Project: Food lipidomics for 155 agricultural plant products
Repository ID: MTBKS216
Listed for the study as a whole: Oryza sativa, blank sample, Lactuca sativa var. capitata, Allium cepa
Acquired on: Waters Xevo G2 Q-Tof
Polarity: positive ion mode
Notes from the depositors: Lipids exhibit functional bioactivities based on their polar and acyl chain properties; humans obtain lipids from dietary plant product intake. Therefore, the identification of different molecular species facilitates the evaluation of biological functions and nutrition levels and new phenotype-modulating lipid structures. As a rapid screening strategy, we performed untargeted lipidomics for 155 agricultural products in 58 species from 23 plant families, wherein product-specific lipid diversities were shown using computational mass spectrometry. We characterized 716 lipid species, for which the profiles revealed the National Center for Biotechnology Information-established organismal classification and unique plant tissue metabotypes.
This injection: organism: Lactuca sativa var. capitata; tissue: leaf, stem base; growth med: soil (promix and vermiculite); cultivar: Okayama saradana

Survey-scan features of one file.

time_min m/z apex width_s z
9.67 859.8360 5.7e2 2 -
9.67 729.9781 5.3e2 4 2
9.67 537.4402 5.0e2 9 -
9.67 924.8572 3.5e2 4 -
9.67 1460.9745 3.1e2 4 -
9.67 688.6977 8.6e2 4 -
9.67 712.4837 8.2e2 2 -
9.67 1534.0995 5.2e2 2 -
9.67 710.4696 4.1e2 3 -
9.67 908.5330 3.0e2 2 -
9.68 872.5834 1.3e3 4 -
9.68 188.9559 6.1e2 6 -
9.68 1034.9151 4.1e2 3 -
9.68 1137.9922 3.9e2 2 -
9.68 729.9872 3.5e2 4 -
9.68 695.4638 3.3e2 2 -
9.69 1023.9021 1.1e3 4 -
9.69 748.6110 9.4e2 7 -
9.69 1048.9126 8.6e2 12 -
9.69 190.9548 6.0e2 3 -
9.70 1026.8356 5.4e2 7 -
9.70 908.8323 4.5e2 4 1
9.71 169.1316 3.6e2 4 -
9.72 1109.7366 9.8e2 4 -
9.72 748.6240 9.7e2 4 -
9.72 1091.9251 6.3e2 6 -
9.72 1150.9918 5.8e2 6 -
9.72 1090.9189 4.5e2 5 -
9.72 712.4977 4.4e2 6 -
9.72 1074.9862 3.7e2 2 -
9.72 760.5768 3.0e2 8 -
9.73 1025.8391 8.6e2 6 -
9.73 714.5186 8.2e2 3 -
9.73 1049.9008 7.9e2 4 -
9.73 1109.7500 7.8e2 10 -
9.73 1137.9576 5.5e2 6 -
9.73 1389.3119 5.3e2 3 -
9.73 923.8551 3.6e2 6 -
9.73 697.4758 3.3e2 7 -
9.73 949.8656 2.9e2 8 -
9.74 149.0229 8.1e2 17 -
9.74 391.2910 7.7e2 3 -
9.74 780.7800 4.1e2 3 -
9.74 758.5587 3.2e2 5 -
9.75 188.9590 9.6e2 3 -
9.75 169.1356 5.4e2 4 -
9.75 1151.9815 3.1e2 8 -
9.75 1112.7507 5.4e2 9 -
9.75 1137.9736 5.3e2 3 -
9.75 695.4678 3.9e2 4 -
9.75 909.8124 3.1e2 4 -
9.75 713.5027 3.0e2 9 -
9.76 1136.9540 4.4e2 3 -
9.76 392.2872 3.6e2 4 -
9.77 1048.8871 8.3e2 5 -
9.77 785.5724 5.0e2 4 -
9.78 1111.7487 7.6e2 6 -
9.78 982.8719 7.0e2 5 -
9.78 730.4710 4.4e2 3 -
9.78 1025.8277 3.1e2 4 -
9.79 535.4252 3.8e2 6 -
9.80 1063.8900 6.0e2 3 -
9.80 983.8596 4.6e2 2 -
9.81 190.9579 1.1e3 4 -
9.81 1046.8825 4.6e2 5 -
9.81 690.5132 9.7e2 16 -
9.81 1008.8834 3.5e2 6 -
9.81 118.0834 3.3e2 2 -
9.81 745.5043 3.2e2 4 -
9.81 649.6853 3.2e2 4 -
9.82 536.4341 1.2e3 6 -
9.82 190.9519 7.6e2 2 -
9.82 666.7112 6.9e2 1 1
9.82 715.5004 6.0e2 2 -
9.82 695.4523 5.4e2 4 -
9.82 1046.9103 4.3e2 1 -
9.82 1427.9788 3.1e2 3 -
9.82 871.5383 7.0e2 9 -
9.82 807.7918 6.9e2 3 -
9.82 688.4886 6.0e2 2 -
9.83 1023.9058 5.4e2 2 -
9.83 666.7272 3.7e2 2 -
9.83 982.8924 3.3e2 2 -
9.84 147.9310 1.1e3 4 -
9.84 850.8450 3.5e2 2 -
9.84 872.5717 1.1e3 6 -
9.84 188.9560 7.2e2 5 -
9.84 183.1481 3.5e2 3 -
9.84 638.6727 3.2e2 2 -
9.85 808.8088 1.2e3 3 -
9.85 758.5730 4.9e2 2 -
9.85 338.3455 3.6e2 2 -
9.85 139.1228 3.7e2 8 -
9.85 760.5706 3.6e2 2 -
9.85 575.4948 3.3e2 1 -
9.85 715.4896 3.3e2 2 -
9.85 1429.0061 3.1e2 1 -
9.85 667.7182 6.8e2 4 -
9.85 809.8261 6.0e2 2 -
9.85 791.7849 5.0e2 3 1
